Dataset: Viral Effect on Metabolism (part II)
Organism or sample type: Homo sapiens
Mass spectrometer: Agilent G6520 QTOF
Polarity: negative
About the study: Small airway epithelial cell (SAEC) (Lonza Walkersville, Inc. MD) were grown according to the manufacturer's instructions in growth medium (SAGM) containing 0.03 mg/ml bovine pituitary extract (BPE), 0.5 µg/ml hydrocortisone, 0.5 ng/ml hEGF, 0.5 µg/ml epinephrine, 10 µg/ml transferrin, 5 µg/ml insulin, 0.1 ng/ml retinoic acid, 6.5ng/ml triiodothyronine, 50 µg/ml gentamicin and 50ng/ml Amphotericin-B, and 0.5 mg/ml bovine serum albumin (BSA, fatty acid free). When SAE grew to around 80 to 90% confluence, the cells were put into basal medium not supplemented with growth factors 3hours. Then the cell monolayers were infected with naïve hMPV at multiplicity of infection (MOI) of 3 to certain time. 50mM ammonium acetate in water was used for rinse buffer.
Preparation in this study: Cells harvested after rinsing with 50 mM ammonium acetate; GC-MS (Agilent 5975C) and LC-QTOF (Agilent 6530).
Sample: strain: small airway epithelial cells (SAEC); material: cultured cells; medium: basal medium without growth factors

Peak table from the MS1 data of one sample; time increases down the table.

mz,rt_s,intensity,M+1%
194.991,538,1.3e3,-
116.969,538,1.2e3,-
271.156,538,1.1e3,-
544.964,538,1.0e3,-
316.062,539,1.6e3,-
323.096,539,1.4e3,-
329.092,539,1.3e3,-
164.836,539,1.1e3,-
156.066,539,9.9e2,-
484.899,539,9.8e2,-
288.986,540,2.6e3,-
474.111,540,1.7e3,-
521.152,540,1.2e3,-
488.893,540,1.0e3,-
418.091,540,1.0e3,-
405.138,541,2.7e3,-
368.982,541,2.5e3,-
428.938,541,1.7e3,-
426.940,541,1.6e3,-
444.971,541,1.0e3,-
227.070,541,9.9e2,-
235.067,541,9.7e2,-
160.842,542,3.0e3,-
665.223,542,1.6e3,-
370.979,543,2.2e3,-
549.190,543,1.3e3,-
253.070,543,1.2e3,-
287.988,543,1.1e3,-
388.822,543,9.5e2,-
411.968,544,1.0e3,-
201.052,545,1.5e3,-
532.067,545,1.1e3,-
275.049,545,1.0e3,-
376.986,546,1.0e3,-
325.182,546,9.9e2,-
631.058,547,2.3e3,-
518.185,547,1.1e3,-
413.101,547,9.8e2,-
413.045,548,1.4e3,-
452.148,549,1.3e3,-
572.105,549,9.7e2,-
573.100,551,2.1e3,-
203.026,551,1.6e3,-
457.149,551,1.5e3,-
514.148,552,2.5e3,-
241.091,552,1.9e3,-
479.185,553,1.8e3,-
407.067,553,1.1e3,-
515.143,554,2.3e3,39
1021.331,554,1.3e3,-
323.092,554,1.0e3,-
833.182,555,1.7e3,-
908.060,555,9.7e2,-
394.159,556,1.7e3,-
176.986,556,1.2e3,-
997.352,557,2.0e3,34
831.184,558,2.7e3,-
236.065,558,1.2e3,-
235.180,559,1.0e3,-
430.969,559,9.5e2,-
451.161,560,1.5e3,-
161.994,560,1.2e3,-
501.171,561,2.7e3,-
253.073,561,1.2e3,-
364.117,561,1.1e3,-
687.020,562,1.6e3,-
676.227,562,9.4e2,-
532.064,563,1.3e3,-
311.172,563,1.0e3,-
734.192,563,1.0e3,-
732.180,564,1.5e3,-
790.143,564,1.1e3,-
949.099,564,1.1e3,-
832.187,565,1.0e3,-
180.999,566,1.2e3,-
129.089,566,1.1e3,-
432.948,566,9.4e2,-
211.067,566,9.3e2,-
136.049,567,9.5e2,-
559.125,568,2.7e3,-
908.055,568,1.2e3,-
1091.267,569,1.2e3,-
262.064,569,1.0e3,-
130.043,570,1.1e3,-
423.088,570,1.1e3,-
178.018,570,9.4e2,-
415.146,571,1.6e3,-
189.004,571,1.4e3,-
330.983,571,1.0e3,-
205.017,572,1.7e3,-
820.207,572,9.2e2,-
268.800,573,1.9e3,-
113.035,573,1.9e3,-
530.060,573,1.8e3,-
889.143,573,1.6e3,-
618.085,573,1.3e3,58
235.180,573,1.1e3,-
486.896,574,1.4e3,-
201.043,574,1.3e3,-
520.163,574,1.0e3,-
391.127,574,9.9e2,-
274.051,575,2.8e3,-
746.977,575,1.4e3,-
994.079,575,1.1e3,-
947.101,575,1.0e3,-
958.973,575,9.9e2,-
629.062,576,2.6e3,-
474.919,576,1.7e3,-
676.044,576,1.5e3,-
471.925,576,1.4e3,-
270.974,576,1.3e3,-
426.939,576,1.3e3,-
457.152,576,1.1e3,-
956.975,577,2.4e3,-
323.095,577,1.0e3,-
487.280,577,9.5e2,-
174.107,577,9.3e2,-
786.964,578,2.5e3,-
524.298,578,2.5e3,33
266.803,578,1.6e3,-
584.840,578,1.1e3,-
96.922,578,9.3e2,-
789.962,578,9.3e2,-
848.916,579,2.1e3,-
180.999,579,1.5e3,-
994.078,579,1.3e3,88
211.064,579,9.5e2,-
152.883,580,1.8e3,-
270.797,580,1.5e3,-
792.956,580,1.4e3,-
1166.959,580,1.3e3,-
492.901,580,1.2e3,-
644.798,580,1.2e3,-
677.039,580,1.2e3,-
251.066,580,1.1e3,-
1050.046,580,1.1e3,-
964.837,580,1.1e3,-
672.050,581,3.1e3,-
185.994,581,2.8e3,-
846.920,581,2.7e3,-
526.882,581,2.5e3,-
150.886,581,2.1e3,-
689.017,581,1.9e3,-
586.838,581,1.8e3,-
588.836,581,1.7e3,-
1108.999,581,1.5e3,-
1164.962,581,1.3e3,-
387.059,581,1.0e3,-
390.824,581,9.5e2,-
214.046,582,2.7e3,-
850.917,582,1.3e3,-
322.077,582,1.2e3,-
532.874,582,1.2e3,-
112.985,582,1.1e3,-
452.150,582,1.1e3,-
530.879,583,2.7e3,-
413.966,583,2.2e3,-
118.970,583,1.8e3,-
844.925,583,1.6e3,-
730.008,583,1.5e3,-
514.148,583,1.4e3,-
891.141,583,1.3e3,-
490.903,583,1.2e3,-
308.084,583,1.2e3,-
423.083,583,1.1e3,-
646.795,583,1.1e3,-
1049.043,584,2.9e3,-
1047.045,584,1.8e3,-
1107.002,584,1.5e3,-
734.997,584,1.5e3,-
904.879,584,1.4e3,-
906.877,584,1.2e3,-
966.834,584,9.8e2,-
1051.041,585,2.4e3,36
209.077,585,1.7e3,-
527.124,585,1.6e3,-
211.070,585,1.2e3,-
504.032,585,1.1e3,-
370.982,585,1.0e3,-
1110.996,585,9.3e2,-
330.979,586,9.6e2,-
819.206,587,2.9e3,-
432.947,587,2.0e3,-
209.073,587,1.6e3,-
492.907,587,1.3e3,-
529.118,587,1.2e3,-
490.908,587,1.0e3,-
1191.210,588,2.9e3,45
148.982,588,2.8e3,-
189.046,588,2.1e3,-
434.945,588,1.8e3,-
522.283,588,1.1e3,-
152.938,588,1.0e3,-
787.199,588,1.0e3,-
731.236,588,1.0e3,-
752.987,588,9.4e2,-
467.019,588,9.3e2,-
729.240,589,1.8e3,-
378.983,589,9.6e2,-
637.075,590,2.8e3,-
